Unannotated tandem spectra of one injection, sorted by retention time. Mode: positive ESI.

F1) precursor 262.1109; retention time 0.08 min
m/z=73.0474 relInt=39, m/z=91.0578 relInt=59, m/z=98.9209 relInt=2, m/z=219.9953 relInt=2, m/z=221.0841 relInt=9, m/z=239.0950 relInt=100

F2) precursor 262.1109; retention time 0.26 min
m/z=62.0438 relInt=2, m/z=73.0474 relInt=40, m/z=91.0578 relInt=62, m/z=221.0852 relInt=9, m/z=224.2005 relInt=3, m/z=239.0950 relInt=100, m/z=246.8222 relInt=2

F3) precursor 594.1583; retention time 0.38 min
m/z=57.0706 relInt=13, m/z=73.0474 relInt=9, m/z=74.0970 relInt=100, m/z=85.9456 relInt=7, m/z=91.0579 relInt=22, m/z=189.2101 relInt=7, m/z=218.1194 relInt=13, m/z=218.1453 relInt=22, m/z=285.0105 relInt=7, m/z=303.3266 relInt=9, m/z=356.0702 relInt=8, m/z=486.8792 relInt=6

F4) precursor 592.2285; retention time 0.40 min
m/z=57.0706 relInt=11, m/z=74.0970 relInt=100, m/z=97.0528 relInt=3, m/z=148.9573 relInt=3, m/z=216.8141 relInt=23, m/z=303.3410 relInt=5

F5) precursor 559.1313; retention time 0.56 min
m/z=56.1568 relInt=4, m/z=56.7854 relInt=5, m/z=90.9772 relInt=12, m/z=94.8383 relInt=5, m/z=126.5023 relInt=5, m/z=165.4175 relInt=5, m/z=219.3092 relInt=21, m/z=559.1317 relInt=100

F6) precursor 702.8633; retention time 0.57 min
m/z=90.9771 relInt=65, m/z=158.9641 relInt=56, m/z=226.9514 relInt=100, m/z=294.9389 relInt=3, m/z=362.9262 relInt=7

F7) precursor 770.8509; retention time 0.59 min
m/z=90.9771 relInt=50, m/z=106.1348 relInt=3, m/z=158.9642 relInt=52, m/z=217.7645 relInt=3, m/z=226.9513 relInt=100, m/z=294.9391 relInt=4, m/z=303.3113 relInt=7, m/z=303.3488 relInt=4, m/z=362.9257 relInt=11

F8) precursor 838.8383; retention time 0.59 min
m/z=87.0895 relInt=6, m/z=90.9770 relInt=52, m/z=158.9646 relInt=46, m/z=226.9274 relInt=8, m/z=226.9513 relInt=100, m/z=294.9371 relInt=6, m/z=362.9263 relInt=17, m/z=366.2473 relInt=7, m/z=430.9178 relInt=8, m/z=478.0080 relInt=7, m/z=565.3093 relInt=7

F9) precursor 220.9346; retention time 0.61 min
m/z=57.0706 relInt=2, m/z=73.0474 relInt=8, m/z=88.9533 relInt=3, m/z=90.9771 relInt=100, m/z=91.0579 relInt=14, m/z=111.0811 relInt=2, m/z=192.9869 relInt=2, m/z=198.0239 relInt=3

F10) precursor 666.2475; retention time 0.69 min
m/z=57.0705 relInt=3, m/z=74.0970 relInt=100, m/z=75.1004 relInt=14, m/z=147.1859 relInt=3, m/z=183.1623 relInt=10, m/z=184.1658 relInt=5, m/z=227.1118 relInt=19, m/z=228.1151 relInt=9, m/z=229.1098 relInt=14, m/z=230.1132 relInt=7

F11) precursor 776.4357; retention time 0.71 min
m/z=74.0971 relInt=100, m/z=147.1857 relInt=7, m/z=183.1624 relInt=22, m/z=185.1591 relInt=9, m/z=227.1118 relInt=29, m/z=229.1098 relInt=42, m/z=338.1778 relInt=4

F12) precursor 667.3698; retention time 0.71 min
m/z=57.0706 relInt=2, m/z=73.0475 relInt=2, m/z=74.0970 relInt=100, m/z=91.0579 relInt=5, m/z=147.1856 relInt=5, m/z=183.1624 relInt=10, m/z=185.1598 relInt=5, m/z=227.1118 relInt=15, m/z=229.1098 relInt=30, m/z=359.0290 relInt=3

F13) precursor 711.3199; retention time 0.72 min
m/z=74.0970 relInt=100, m/z=147.1856 relInt=3, m/z=183.1622 relInt=5, m/z=227.1118 relInt=18, m/z=229.1098 relInt=27

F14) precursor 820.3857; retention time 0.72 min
m/z=74.0970 relInt=100, m/z=147.1856 relInt=5, m/z=183.1623 relInt=10, m/z=185.1590 relInt=3, m/z=227.1117 relInt=29, m/z=229.1097 relInt=33, m/z=382.1252 relInt=3

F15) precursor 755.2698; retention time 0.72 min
m/z=57.0706 relInt=2, m/z=74.0970 relInt=100, m/z=147.1855 relInt=2, m/z=227.1118 relInt=18, m/z=229.1098 relInt=20

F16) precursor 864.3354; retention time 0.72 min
m/z=74.0970 relInt=100, m/z=147.1855 relInt=4, m/z=183.1624 relInt=4, m/z=217.0851 relInt=2, m/z=227.1118 relInt=31, m/z=229.1098 relInt=29, m/z=382.1253 relInt=2

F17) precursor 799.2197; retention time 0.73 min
m/z=57.0706 relInt=2, m/z=74.0970 relInt=100, m/z=147.1857 relInt=2, m/z=227.1117 relInt=19, m/z=229.1097 relInt=15

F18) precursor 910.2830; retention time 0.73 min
m/z=74.0971 relInt=100, m/z=147.1858 relInt=2, m/z=183.1627 relInt=3, m/z=227.1119 relInt=21, m/z=229.1099 relInt=28

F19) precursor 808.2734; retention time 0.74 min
m/z=74.0971 relInt=100, m/z=147.1859 relInt=3, m/z=183.1628 relInt=3, m/z=227.1120 relInt=29, m/z=229.1099 relInt=23, m/z=303.3347 relInt=2

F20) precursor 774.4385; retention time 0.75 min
m/z=74.0970 relInt=100, m/z=147.1857 relInt=6, m/z=183.1623 relInt=27, m/z=185.1595 relInt=4, m/z=227.1118 relInt=43, m/z=229.1098 relInt=27, m/z=336.1782 relInt=3, m/z=338.1758 relInt=3

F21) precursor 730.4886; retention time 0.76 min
m/z=74.0971 relInt=100, m/z=147.1856 relInt=13, m/z=183.1623 relInt=77, m/z=185.1594 relInt=16, m/z=292.2284 relInt=4, m/z=294.2262 relInt=3, m/z=401.2959 relInt=2

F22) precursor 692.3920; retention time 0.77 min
m/z=57.0705 relInt=3, m/z=66.9408 relInt=2, m/z=74.0970 relInt=100, m/z=128.8753 relInt=2, m/z=147.1853 relInt=4, m/z=157.0480 relInt=2, m/z=183.1622 relInt=6, m/z=216.9856 relInt=17, m/z=227.1118 relInt=22, m/z=229.1100 relInt=21, m/z=294.9873 relInt=2, m/z=303.3405 relInt=5, m/z=398.3287 relInt=2

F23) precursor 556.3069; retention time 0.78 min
m/z=57.0704 relInt=2, m/z=74.0971 relInt=100, m/z=147.1860 relInt=3, m/z=183.1617 relInt=5, m/z=227.1121 relInt=14, m/z=229.1099 relInt=16

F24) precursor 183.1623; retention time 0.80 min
m/z=57.0706 relInt=8, m/z=74.0970 relInt=100, m/z=80.9455 relInt=3, m/z=81.9457 relInt=3, m/z=105.0336 relInt=4, m/z=113.9639 relInt=9, m/z=116.9663 relInt=8, m/z=117.9664 relInt=8, m/z=130.9819 relInt=18, m/z=131.9739 relInt=2, m/z=131.9830 relInt=8, m/z=144.9975 relInt=44, m/z=145.9979 relInt=8, m/z=155.9733 relInt=4, m/z=157.9973 relInt=4, m/z=159.0133 relInt=16, m/z=159.9694 relInt=2, m/z=160.0140 relInt=55, m/z=161.0105 relInt=2, m/z=176.0099 relInt=2, m/z=177.9564 relInt=2

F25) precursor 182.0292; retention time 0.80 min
m/z=80.9456 relInt=6, m/z=116.9665 relInt=16, m/z=130.9819 relInt=20, m/z=131.9535 relInt=2, m/z=144.9975 relInt=14, m/z=154.9818 relInt=2, m/z=156.9976 relInt=7, m/z=159.0132 relInt=100, m/z=175.0081 relInt=4

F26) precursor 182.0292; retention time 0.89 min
m/z=80.9456 relInt=6, m/z=81.9639 relInt=2, m/z=98.9561 relInt=2, m/z=116.9665 relInt=19, m/z=130.9820 relInt=35, m/z=137.0711 relInt=6, m/z=144.0014 relInt=2, m/z=144.9976 relInt=15, m/z=156.9975 relInt=8, m/z=158.9773 relInt=10, m/z=159.0132 relInt=100, m/z=173.0289 relInt=2, m/z=175.0085 relInt=4

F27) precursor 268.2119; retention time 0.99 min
m/z=57.0706 relInt=8, m/z=74.0970 relInt=100, m/z=136.0621 relInt=3, m/z=152.0577 relInt=5, m/z=216.8914 relInt=10, m/z=234.9008 relInt=15, m/z=244.8853 relInt=18

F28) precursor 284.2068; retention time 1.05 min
m/z=52.0590 relInt=5, m/z=57.0706 relInt=9, m/z=74.0971 relInt=100, m/z=216.7526 relInt=45, m/z=269.9785 relInt=9, m/z=274.8815 relInt=7

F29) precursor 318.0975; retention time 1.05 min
m/z=57.0708 relInt=7, m/z=74.0971 relInt=100, m/z=123.0497 relInt=5, m/z=131.0632 relInt=7, m/z=133.0385 relInt=4, m/z=154.8284 relInt=5, m/z=164.0437 relInt=17, m/z=165.0516 relInt=48, m/z=223.9829 relInt=8, m/z=245.0081 relInt=16

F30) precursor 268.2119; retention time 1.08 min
m/z=57.0706 relInt=7, m/z=74.0970 relInt=100, m/z=216.8911 relInt=9, m/z=234.9012 relInt=11, m/z=244.8855 relInt=10

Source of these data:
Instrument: Q Exactive HF
Preparation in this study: Culture supernatant extracted by solid phase extraction (PPL); untargeted LC-MS/MS on Q Exactive HF.
Run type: medium control
Extract: solid phase extraction (PPL)
Study: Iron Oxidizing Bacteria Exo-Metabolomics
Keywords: Non-targeted Metabolomics, Iron Oxidizing Bacteria, Exo-Metabolome
Accession: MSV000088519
